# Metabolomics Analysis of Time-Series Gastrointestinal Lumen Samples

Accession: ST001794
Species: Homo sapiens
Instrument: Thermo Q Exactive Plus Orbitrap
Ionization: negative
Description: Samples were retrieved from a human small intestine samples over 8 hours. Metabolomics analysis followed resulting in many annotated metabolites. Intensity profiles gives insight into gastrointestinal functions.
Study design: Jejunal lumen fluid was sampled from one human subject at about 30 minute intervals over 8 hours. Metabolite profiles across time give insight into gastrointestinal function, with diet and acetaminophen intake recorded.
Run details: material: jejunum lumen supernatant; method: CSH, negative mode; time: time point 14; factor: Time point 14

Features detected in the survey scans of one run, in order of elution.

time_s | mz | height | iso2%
380 | 209.9333 | 9.8e4 | -
381 | 212.0993 | 1.9e5 | -
381 | 218.9624 | 1.0e5 | -
382 | 126.9997 | 1.0e6 | -
382 | 545.5377 | 4.0e5 | -
382 | 701.5343 | 3.9e5 | -
382 | 677.4901 | 3.2e5 | 35
382 | 600.5111 | 3.0e5 | -
382 | 325.1832 | 2.5e5 | -
382 | 253.2164 | 2.4e5 | -
382 | 642.5309 | 1.7e5 | -
382 | 644.5271 | 1.2e5 | -
382 | 414.8861 | 1.2e5 | -
382 | 653.5253 | 5.2e5 | -
382 | 135.0342 | 2.7e5 | -
382 | 628.5465 | 1.5e5 | -
383 | 196.0237 | 1.3e5 | -
383 | 420.3220 | 1.1e5 | -
383 | 216.0760 | 1.1e5 | -
383 | 215.0803 | 9.9e4 | -
384 | 227.2006 | 1.2e5 | -
384 | 624.5551 | 1.1e5 | -
384 | 933.5312 | 1.2e5 | -
384 | 212.0959 | 2.2e5 | -
384 | 213.1344 | 1.6e5 | -
384 | 215.0811 | 1.1e5 | -
385 | 116.9709 | 1.5e5 | -
385 | 637.5033 | 8.3e5 | -
385 | 336.9088 | 1.3e5 | -
385 | 156.9795 | 1.0e5 | -
386 | 139.0054 | 5.1e5 | -
386 | 508.3479 | 1.9e5 | -
386 | 334.1056 | 1.6e5 | -
386 | 212.0481 | 1.3e5 | -
386 | 370.8673 | 1.2e5 | -
386 | 751.5818 | 1.1e5 | -
386 | 141.0517 | 1.1e5 | -
386 | 727.5397 | 1.1e5 | -
387 | 394.2618 | 1.8e5 | -
387 | 213.0144 | 1.2e5 | -
387 | 441.2792 | 1.2e5 | -
388 | 212.1352 | 2.9e5 | -
388 | 157.0855 | 1.6e5 | -
388 | 226.0897 | 1.5e5 | -
388 | 199.1691 | 1.4e5 | -
388 | 137.0257 | 1.6e5 | -
388 | 654.5255 | 1.2e5 | -
388 | 403.3052 | 1.2e5 | -
389 | 143.1062 | 3.4e5 | -
389 | 118.0282 | 2.0e5 | -
389 | 269.0874 | 1.9e5 | -
389 | 300.9110 | 1.3e5 | -
389 | 433.3338 | 9.3e5 | -
389 | 166.0314 | 3.9e5 | -
389 | 135.0343 | 2.4e5 | -
389 | 445.3524 | 2.0e5 | -
389 | 508.3741 | 1.9e5 | -
389 | 383.1734 | 1.8e5 | -
390 | 140.9998 | 8.4e5 | -
390 | 449.3109 | 8.4e5 | -
390 | 419.3184 | 5.5e5 | -
390 | 657.4944 | 4.0e5 | -
390 | 681.5463 | 2.8e5 | -
390 | 393.2945 | 2.7e5 | -
390 | 619.4596 | 2.2e5 | -
390 | 287.9933 | 1.8e5 | -
390 | 720.5453 | 2.8e5 | -
390 | 230.0479 | 2.8e5 | -
390 | 677.8428 | 2.4e5 | -
390 | 777.5901 | 1.8e5 | -
390 | 533.4042 | 1.1e5 | -
391 | 205.1584 | 3.9e5 | -
391 | 256.0819 | 1.8e5 | -
391 | 211.2235 | 1.8e5 | -
391 | 169.3834 | 1.0e6 | -
391 | 721.5415 | 1.0e6 | -
391 | 293.1748 | 9.3e5 | -
391 | 492.3603 | 5.6e5 | -
391 | 169.3881 | 5.6e5 | -
391 | 169.6343 | 4.6e5 | -
391 | 298.1289 | 4.4e5 | -
391 | 393.2833 | 4.2e5 | -
391 | 707.5259 | 4.0e5 | -
391 | 677.2100 | 4.0e5 | -
391 | 577.4127 | 3.8e5 | -
391 | 316.1030 | 3.2e5 | -
391 | 819.6382 | 2.5e5 | -
391 | 169.6387 | 2.5e5 | -
391 | 434.3369 | 2.4e5 | -
391 | 165.8798 | 2.1e5 | -
391 | 165.8836 | 1.2e5 | -
391 | 169.8854 | 1.0e5 | -
391 | 163.3728 | 9.8e4 | -
391 | 378.2747 | 6.4e5 | -
391 | 680.5089 | 5.2e5 | -
391 | 344.1341 | 4.4e5 | -
391 | 415.3054 | 2.4e5 | -
391 | 173.9561 | 2.3e5 | -
391 | 677.8742 | 1.2e5 | -
392 | 286.1106 | 2.0e5 | -
392 | 236.9704 | 1.9e5 | -
392 | 276.9418 | 1.7e5 | -
392 | 344.9293 | 2.0e5 | -
393 | 379.2671 | 1.5e5 | -
393 | 483.3263 | 2.6e5 | -
393 | 284.2666 | 2.1e5 | -
394 | 644.5373 | 2.7e5 | -
394 | 508.3478 | 1.6e5 | -
394 | 394.2616 | 1.6e5 | -
394 | 220.0190 | 1.3e5 | -
394 | 334.1054 | 1.2e5 | -
394 | 297.1519 | 1.1e5 | -
394 | 482.3313 | 2.1e5 | -
394 | 300.9111 | 1.3e5 | -
395 | 116.0239 | 1.1e5 | -
395 | 418.9116 | 1.3e5 | -
396 | 212.0142 | 1.1e6 | -
396 | 156.9419 | 2.0e5 | -
396 | 374.8935 | 1.1e5 | -
397 | 599.5273 | 2.9e5 | 43
397 | 445.2201 | 2.3e5 | 59
397 | 529.4609 | 8.1e5 | -
397 | 623.5717 | 2.0e5 | -
397 | 201.0242 | 9.9e4 | -
398 | 212.0959 | 2.1e5 | -
398 | 212.1027 | 1.7e5 | -
398 | 292.8905 | 1.6e5 | -
398 | 212.0515 | 2.5e5 | -
398 | 212.1260 | 4.7e5 | -
399 | 286.9109 | 3.1e5 | -
400 | 139.0055 | 4.1e5 | -
400 | 210.9304 | 2.7e5 | -
400 | 143.1062 | 2.3e5 | -
400 | 116.9709 | 1.5e5 | -
400 | 639.5190 | 1.1e5 | -
401 | 288.9078 | 1.9e5 | -
401 | 214.0648 | 1.3e5 | -
401 | 196.0238 | 1.2e5 | -
401 | 115.9191 | 1.4e5 | -
401 | 381.0080 | 1.3e5 | -
401 | 834.6222 | 1.2e5 | -
401 | 146.9644 | 1.1e5 | -
402 | 208.9335 | 5.5e5 | -
402 | 176.9480 | 2.7e5 | -
402 | 212.0992 | 2.7e5 | -
402 | 212.0437 | 1.6e5 | -
402 | 213.1351 | 1.6e5 | -
403 | 665.5348 | 1.0e6 | 14
403 | 641.4901 | 6.9e5 | 30
403 | 212.9262 | 2.9e5 | -
403 | 651.5191 | 2.1e5 | -
403 | 215.0810 | 1.0e5 | -
403 | 213.0218 | 1.6e5 | -
403 | 138.0181 | 1.0e5 | -
404 | 135.0342 | 2.4e5 | -
404 | 382.9139 | 1.0e5 | -
405 | 212.0141 | 1.1e6 | -
405 | 212.0205 | 9.1e5 | -
405 | 233.9230 | 1.4e5 | -
405 | 300.9112 | 1.0e5 | -
406 | 211.2235 | 1.1e5 | -
406 | 414.8860 | 1.1e5 | -
406 | 212.1341 | 7.9e5 | -
406 | 591.5346 | 2.3e5 | -
406 | 276.9906 | 1.2e5 | -
406 | 440.9962 | 9.7e4 | -
407 | 765.6169 | 1.1e5 | -
407 | 297.9965 | 1.5e5 | -
407 | 256.0819 | 1.1e5 | -
408 | 801.5937 | 1.2e5 | -
409 | 135.0341 | 2.3e5 | -
409 | 148.1116 | 2.0e5 | -
409 | 370.8674 | 1.0e5 | -
409 | 310.9012 | 1.5e5 | -
410 | 508.3479 | 1.4e5 | -
410 | 426.9318 | 1.3e5 | -
410 | 212.1026 | 1.6e5 | -
410 | 157.0855 | 1.6e5 | -
410 | 529.2308 | 1.5e5 | -
410 | 292.9447 | 1.3e5 | -
410 | 156.9795 | 1.2e5 | -
410 | 212.0475 | 2.2e5 | -
410 | 116.9270 | 1.6e5 | -
411 | 215.0087 | 1.4e5 | -
411 | 132.3651 | 6.2e5 | -
411 | 132.3683 | 3.3e5 | -
411 | 619.4598 | 2.8e5 | -
411 | 577.4127 | 2.8e5 | -
411 | 393.2945 | 2.6e5 | -
411 | 439.2821 | 2.5e5 | 54
411 | 132.6160 | 2.4e5 | -
411 | 370.2425 | 2.0e5 | -
411 | 798.6428 | 1.5e5 | -
411 | 336.9088 | 1.3e5 | -
411 | 132.6189 | 1.3e5 | -
412 | 481.3288 | 5.7e5 | 51
412 | 492.3608 | 3.0e5 | -
412 | 507.3719 | 2.3e5 | -
412 | 325.1832 | 2.3e5 | -
412 | 284.9895 | 1.4e5 | -
